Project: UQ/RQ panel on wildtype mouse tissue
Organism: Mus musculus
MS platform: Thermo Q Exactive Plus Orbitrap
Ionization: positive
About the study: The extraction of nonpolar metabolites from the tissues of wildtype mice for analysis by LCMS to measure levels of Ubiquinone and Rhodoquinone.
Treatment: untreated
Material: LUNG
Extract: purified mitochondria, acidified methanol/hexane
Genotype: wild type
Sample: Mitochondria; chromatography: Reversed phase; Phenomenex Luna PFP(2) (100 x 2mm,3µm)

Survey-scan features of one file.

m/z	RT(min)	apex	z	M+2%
883.679	9.63	2.1e4	1	-
791.557	9.63	1.5e4	-	-
686.426	9.64	3.4e4	-	-
922.736	9.64	3.0e4	-	-
924.760	9.64	2.3e4	-	-
913.714	9.64	1.9e4	-	-
677.489	9.64	1.7e4	-	-
649.439	9.64	1.6e4	-	-
935.882	9.64	1.6e4	-	-
907.666	9.64	1.6e4	-	-
701.409	9.64	2.8e4	-	-
924.749	9.64	1.6e4	-	-
925.770	9.64	1.4e4	-	-
601.467	9.65	1.9e4	-	-
868.696	9.65	1.8e4	-	-
730.422	9.65	1.7e4	-	-
638.617	9.65	2.7e4	-	-
788.606	9.65	2.0e4	-	-
924.761	9.66	2.0e4	-	-
649.447	9.66	1.7e4	-	-
935.713	9.66	1.8e4	-	-
910.701	9.66	1.8e4	-	-
863.624	9.66	1.6e4	-	-
927.762	9.66	1.6e4	-	-
954.800	9.66	1.4e4	-	-
702.535	9.66	2.1e4	-	-
731.492	9.66	1.8e4	-	-
933.691	9.66	1.4e4	-	-
912.700	9.66	1.4e4	-	-
693.470	9.67	1.4e4	-	-
611.619	9.67	2.2e4	-	-
791.556	9.67	1.5e4	-	-
891.687	9.67	2.0e4	-	-
817.448	9.67	1.9e4	-	-
643.520	9.67	1.9e4	-	-
659.514	9.67	1.5e4	-	-
751.530	9.68	1.7e4	-	-
774.584	9.68	1.4e4	-	-
945.721	9.68	1.4e4	-	-
898.746	9.68	2.6e4	-	-
639.411	9.68	1.5e4	-	-
934.882	9.69	2.7e4	1	-
868.706	9.69	1.6e4	-	-
616.587	9.69	4.4e4	-	-
796.528	9.69	2.7e4	1	-
707.492	9.69	1.4e4	-	-
683.432	9.69	1.4e4	-	-
608.389	9.70	6.0e4	1	-
766.528	9.70	4.3e4	1	-
701.397	9.70	3.3e4	-	-
696.434	9.70	2.8e4	-	-
625.405	9.70	2.3e4	-	-
740.455	9.70	2.1e4	-	-
704.517	9.70	2.1e4	-	-
669.427	9.70	2.1e4	-	-
605.417	9.70	2.0e4	-	-
657.377	9.70	2.0e4	-	-
604.346	9.70	1.9e4	-	-
636.387	9.70	1.5e4	-	-
652.412	9.70	3.9e4	-	-
745.432	9.70	1.5e4	-	-
621.408	9.70	2.9e4	-	-
854.589	9.70	2.3e4	-	-
767.518	9.70	1.8e4	-	-
840.553	9.70	1.7e4	-	-
759.572	9.70	5.5e4	-	-
792.559	9.70	3.6e4	-	-
638.651	9.70	2.0e4	-	-
643.913	9.70	1.6e4	-	-
693.464	9.70	1.4e4	-	-
686.401	9.71	2.3e4	-	-
773.426	9.71	2.2e4	-	-
785.592	9.71	1.7e4	-	-
745.569	9.71	1.4e4	-	-
733.556	9.71	5.1e4	-	-
870.713	9.71	4.1e4	1	52
796.575	9.71	3.2e4	-	-
809.599	9.71	2.4e4	-	-
657.700	9.71	1.9e4	-	-
837.493	9.71	1.9e4	-	-
827.465	9.71	1.5e4	-	-
914.759	9.71	1.5e4	-	-
659.707	9.71	1.4e4	-	-
794.579	9.71	3.9e4	-	-
748.534	9.71	3.5e4	-	-
781.574	9.71	2.9e4	-	-
746.557	9.71	2.9e4	1	-
751.533	9.71	2.8e4	-	-
756.563	9.71	2.7e4	-	-
814.642	9.71	2.2e4	-	-
795.571	9.71	2.2e4	-	-
669.654	9.71	1.8e4	-	-
868.687	9.71	1.5e4	-	-
615.714	9.71	1.5e4	-	-
782.574	9.71	5.2e4	1	-
649.671	9.71	2.8e4	-	-
626.728	9.71	2.5e4	-	-
678.693	9.71	2.4e4	-	-
677.698	9.71	2.1e4	-	-
717.669	9.71	2.1e4	-	-
610.718	9.71	2.0e4	-	-
614.719	9.71	1.9e4	-	-
660.721	9.71	1.8e4	-	-
661.720	9.71	1.8e4	-	-
652.693	9.71	1.7e4	-	-
637.650	9.71	1.4e4	-	-
823.608	9.71	1.4e4	-	-
698.663	9.71	1.4e4	-	-
776.555	9.72	4.3e4	-	-
811.608	9.72	3.8e4	-	-
648.677	9.72	3.7e4	-	-
784.584	9.72	3.3e4	-	-
679.695	9.72	3.0e4	-	-
681.686	9.72	2.6e4	-	-
647.680	9.72	2.4e4	-	-
779.569	9.72	2.0e4	-	-
726.538	9.72	1.9e4	-	-
666.658	9.72	1.7e4	-	-
668.634	9.72	1.6e4	-	-
604.777	9.72	1.6e4	-	-
863.509	9.72	1.6e4	-	-
893.697	9.72	1.5e4	-	-
864.531	9.72	1.5e4	-	-
622.746	9.72	5.0e4	-	-
631.781	9.72	4.8e4	-	-
621.747	9.72	4.2e4	-	-
611.716	9.72	3.4e4	-	-
630.790	9.72	2.9e4	-	-
691.730	9.72	2.9e4	-	-
625.731	9.72	2.8e4	-	-
680.687	9.72	2.8e4	-	-
624.734	9.72	2.5e4	-	-
657.986	9.72	2.0e4	1	-
615.702	9.72	1.8e4	-	-
651.680	9.72	1.7e4	-	-
664.705	9.72	1.7e4	-	-
898.589	9.72	1.6e4	-	-
861.494	9.72	1.6e4	-	-
667.672	9.72	1.4e4	-	-
645.669	9.72	1.4e4	-	-
841.662	9.72	1.4e4	-	-
621.754	9.72	4.4e4	-	-
623.743	9.72	4.3e4	-	-
689.736	9.72	3.6e4	-	-
700.771	9.72	2.9e4	-	-
677.688	9.72	2.5e4	-	-
688.729	9.72	2.4e4	-	-
880.619	9.72	2.1e4	-	-
699.756	9.72	2.1e4	-	-
802.620	9.72	1.7e4	-	-
732.422	9.72	1.7e4	-	-
928.579	9.72	1.7e4	-	-
725.668	9.72	1.7e4	-	-
602.785	9.72	1.6e4	-	-
695.675	9.72	1.5e4	-	-
608.781	9.72	1.4e4	-	-
612.718	9.72	3.6e4	-	-
690.736	9.72	2.9e4	-	-
620.762	9.72	2.6e4	-	-
955.809	9.72	2.1e4	-	-
800.607	9.72	2.0e4	-	-
688.744	9.72	1.9e4	-	-
821.595	9.72	1.6e4	-	-
936.549	9.72	1.6e4	-	-
756.703	9.72	1.5e4	-	-
705.694	9.72	1.5e4	-	-
659.708	9.72	1.4e4	-	-
935.547	9.72	1.4e4	-	-
835.610	9.73	3.2e4	-	-
613.718	9.73	2.9e4	-	-
827.627	9.73	2.0e4	-	-
696.661	9.73	1.9e4	-	-
952.794	9.73	1.8e4	-	-
607.789	9.73	1.8e4	-	-
605.775	9.73	1.7e4	-	-
842.667	9.73	1.5e4	-	-
947.563	9.73	4.2e4	1	63
950.566	9.73	2.7e4	-	-
680.696	9.73	2.5e4	-	-
681.695	9.73	2.2e4	-	-
636.771	9.73	2.2e4	-	-
766.541	9.73	2.1e4	-	-
754.551	9.73	2.0e4	-	-
692.718	9.73	1.9e4	-	-
832.625	9.73	1.7e4	-	-
707.691	9.73	1.7e4	-	-
831.628	9.73	1.6e4	-	-
891.529	9.73	1.6e4	-	-
929.583	9.73	1.6e4	-	-
796.567	9.73	3.1e4	-	-
845.702	9.73	3.0e4	-	-
820.589	9.73	2.3e4	-	-
952.774	9.73	1.8e4	-	-
619.776	9.73	1.8e4	-	-
603.780	9.73	1.6e4	-	-
616.791	9.73	1.6e4	-	-
939.549	9.73	1.5e4	-	-
760.453	9.73	1.5e4	-	-
672.746	9.73	1.4e4	-	-
964.556	9.73	1.7e4	-	-
